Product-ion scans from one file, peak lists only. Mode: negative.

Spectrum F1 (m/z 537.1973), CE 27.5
Peak m/z|Height
59.0125|12
71.0126|16
73.0282|6
75.0074|4
83.0125|2
85.0283|7
89.0232|5
95.0128|1
99.0076|5
101.0232|9
108.0205|55
109.0237|2
113.0233|7
157.0649|1
159.0292|1
161.0447|9
185.0600|100
186.0635|7
219.0872|2
351.1293|5
405.1555|5
495.2804|1
537.1979|19

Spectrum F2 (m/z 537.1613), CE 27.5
Peak m/z|Height
59.0125|10
69.0333|1
71.0125|7
81.0335|1
89.0232|9
91.0177|17
93.0334|2
95.0126|1
97.0282|1
108.0205|22
109.0285|6
121.0283|1
123.0077|8
135.0077|18
137.0234|4
149.0237|1
151.0024|2
152.0105|24
177.0183|1
197.0602|2
213.0556|1
242.0580|3
243.0659|100
244.0695|5
387.1088|1
405.1187|15
429.1033|4
537.1611|58

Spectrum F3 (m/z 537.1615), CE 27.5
Peak m/z|Height
59.0125|6
71.0125|4
73.0282|2
85.0282|1
89.0232|2
91.0177|2
93.0333|21
99.0076|3
101.0232|3
108.0205|23
109.0287|4
113.0232|3
201.0550|100
202.0583|6
477.1400|3
495.1506|11
496.1550|1
537.1609|14

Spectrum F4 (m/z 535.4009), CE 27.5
Peak m/z|Height
59.0125|100
78.9579|1

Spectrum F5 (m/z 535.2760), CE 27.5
Peak m/z|Height
59.0125|100
71.0125|13
73.0281|6
85.0282|6
89.0232|9
91.0541|6
101.0232|9
109.0283|19
113.0232|7
119.0492|5
121.0285|21
135.0442|51
137.0233|4
150.0312|4
164.0468|8
165.0548|7
176.0476|5
191.0707|6
193.0500|7
194.0582|6
195.0655|12
209.0815|8
221.0813|7
331.1187|38
373.1660|18
373.2606|4
415.2352|4
433.2408|4

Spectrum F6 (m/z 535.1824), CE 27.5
Peak m/z|Height
59.0125|13
71.0126|5
91.0541|12
93.0334|4
101.0233|3
109.0284|33
121.0285|36
135.0442|100
136.0472|4
147.0444|7
150.0314|4
164.0471|16
165.0551|5
167.0343|5
176.0472|8
179.0705|5
180.0423|5
181.0500|4
191.0707|11
193.0499|4
194.0578|12
195.0657|23
209.0814|18
221.0815|10
301.1089|5
331.1187|80
332.1217|7
373.1667|10

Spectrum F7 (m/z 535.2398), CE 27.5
Peak m/z|Height
57.0332|5
59.0125|43
71.0125|58
72.9917|4
73.0282|17
83.0125|6
85.0282|22
89.0232|42
95.0127|5
99.0076|41
101.0232|35
113.0233|30
119.0339|13
125.0234|5
131.0340|4
139.0755|17
149.0446|10
151.0757|7
161.0446|15
179.0553|5
179.1070|6
191.0555|11
223.1336|5
241.1443|23
259.0606|4
373.2242|6
403.1968|25
535.2358|100

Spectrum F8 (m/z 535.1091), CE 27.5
Peak m/z|Height
57.0333|14
59.0125|51
71.0125|32
73.0282|7
83.0126|12
85.0283|11
89.0232|20
101.0234|16
107.0129|9
113.0232|15
119.0341|10
125.0234|85
149.0237|8
151.0027|30
153.0184|11
161.0444|5
173.0602|5
178.9979|15
179.0339|6
191.0550|5
215.0704|6
259.0611|100
260.0639|7
269.0456|74
270.0484|5
287.0564|36
491.1191|42
492.1208|5

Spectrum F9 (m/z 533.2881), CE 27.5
Peak m/z|Height
59.0125|6
78.9578|8
85.0649|1
110.9843|6
165.1276|1
167.0104|3
181.1228|1
185.0212|5
191.0552|1
199.1334|16
279.1965|8
280.2002|1
347.2590|9
348.2632|1
365.2696|100
366.2730|12
391.1848|2
533.2883|14

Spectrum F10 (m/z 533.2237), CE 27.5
Peak m/z|Height
57.0332|10
59.0125|80
71.0126|19
73.0284|5
85.0283|7
87.0075|7
89.0232|15
99.0077|4
101.0232|14
107.0489|5
113.0234|8
119.0340|6
121.0495|7
135.0442|12
161.0964|17
161.1329|13
163.1119|14
187.1121|19
189.0915|10
205.1229|14
207.1021|16
223.1333|17
249.1128|12
267.1235|10
283.1035|13
293.1039|4
371.1504|7
533.2239|100

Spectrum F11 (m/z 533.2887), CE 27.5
Peak m/z|Height
59.0127|3
78.9578|6
110.9842|5
165.1275|1
167.0109|2
181.1231|1
185.0214|5
199.1334|19
200.1371|1
279.1971|5
347.2592|7
365.2696|100
366.2732|12
533.2889|13

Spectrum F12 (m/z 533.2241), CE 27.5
Peak m/z|Height
59.0126|100
71.0126|45
72.9919|7
73.0283|22
83.0127|8
85.0283|17
87.0076|6
89.0232|21
99.0076|23
101.0231|24
109.0284|8
113.0233|19
119.0343|7
123.0441|5
135.0441|19
137.0230|5
149.0446|5
161.0446|11
191.0555|11
191.0712|5
327.2537|14
371.1496|9
371.2424|33
385.1504|5
397.1472|5
401.2563|6
491.1926|7
491.2854|6

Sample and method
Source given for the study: Artocarpus heterophyllus
Mass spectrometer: Q Exactive
Data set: Reference metabolome of Artocarpus heterophyllus, several tissues, redundant spectra removed
